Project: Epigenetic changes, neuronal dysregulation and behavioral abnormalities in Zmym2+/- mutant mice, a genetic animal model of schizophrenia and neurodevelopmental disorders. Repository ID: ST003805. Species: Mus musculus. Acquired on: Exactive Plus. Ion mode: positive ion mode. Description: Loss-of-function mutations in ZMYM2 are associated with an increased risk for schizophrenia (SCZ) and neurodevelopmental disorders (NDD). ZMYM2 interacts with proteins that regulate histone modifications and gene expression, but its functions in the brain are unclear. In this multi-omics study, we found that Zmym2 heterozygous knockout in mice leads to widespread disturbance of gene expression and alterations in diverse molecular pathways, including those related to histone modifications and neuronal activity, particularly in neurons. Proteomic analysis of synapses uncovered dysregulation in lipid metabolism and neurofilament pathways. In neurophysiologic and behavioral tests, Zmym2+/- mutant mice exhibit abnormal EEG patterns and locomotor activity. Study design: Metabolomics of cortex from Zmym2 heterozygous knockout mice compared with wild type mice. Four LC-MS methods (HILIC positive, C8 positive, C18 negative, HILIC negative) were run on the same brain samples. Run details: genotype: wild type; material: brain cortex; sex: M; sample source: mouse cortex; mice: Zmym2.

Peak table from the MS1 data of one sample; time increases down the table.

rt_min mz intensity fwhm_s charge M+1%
10.18 339.290 3.3e5 4 1 26
10.18 480.487 7.9e4 6 - -
10.18 679.565 4.3e5 3 1 52
10.18 674.609 2.2e5 3 1 46
10.19 846.624 6.8e5 5 1 57
10.19 951.641 1.8e5 4 - -
10.19 868.606 1.5e5 5 1 56
10.19 638.610 1.5e5 4 - -
10.19 645.523 1.4e5 4 - -
10.19 786.683 1.3e5 5 - -
10.19 934.650 1.2e5 4 1 50
10.19 791.638 9.7e4 5 - -
10.19 497.513 9.4e4 6 - -
10.19 695.537 9.2e4 3 - -
10.19 389.306 8.0e4 3 - -
10.19 772.623 1.2e5 6 - -
10.19 723.592 7.1e4 4 - -
10.19 640.624 8.0e4 5 - -
10.19 890.587 7.9e4 5 1 47
10.20 952.644 1.1e5 4 - -
10.20 631.565 3.1e5 5 1 41
10.21 609.583 1.3e5 5 - -
10.21 810.640 1.2e5 5 1 59
10.21 773.626 7.2e4 5 - -
10.22 852.687 1.2e5 5 1 59
10.22 681.578 1.0e5 4 - -
10.23 673.576 7.5e5 5 1 55
10.23 668.620 5.0e5 5 1 44
10.23 826.714 3.6e5 4 1 56
10.23 689.549 1.4e5 5 1 65
10.23 822.683 8.9e4 5 - -
10.23 864.663 8.5e4 5 - -
10.23 584.563 2.6e5 4 - -
10.23 682.636 1.2e5 5 1 52
10.23 828.648 9.7e4 5 1 70
10.23 893.682 1.6e5 4 - -
10.23 598.578 9.6e4 4 1 38
10.23 977.656 7.2e4 4 - -
10.24 589.517 1.7e5 4 1 40
10.24 872.640 2.5e5 5 1 58
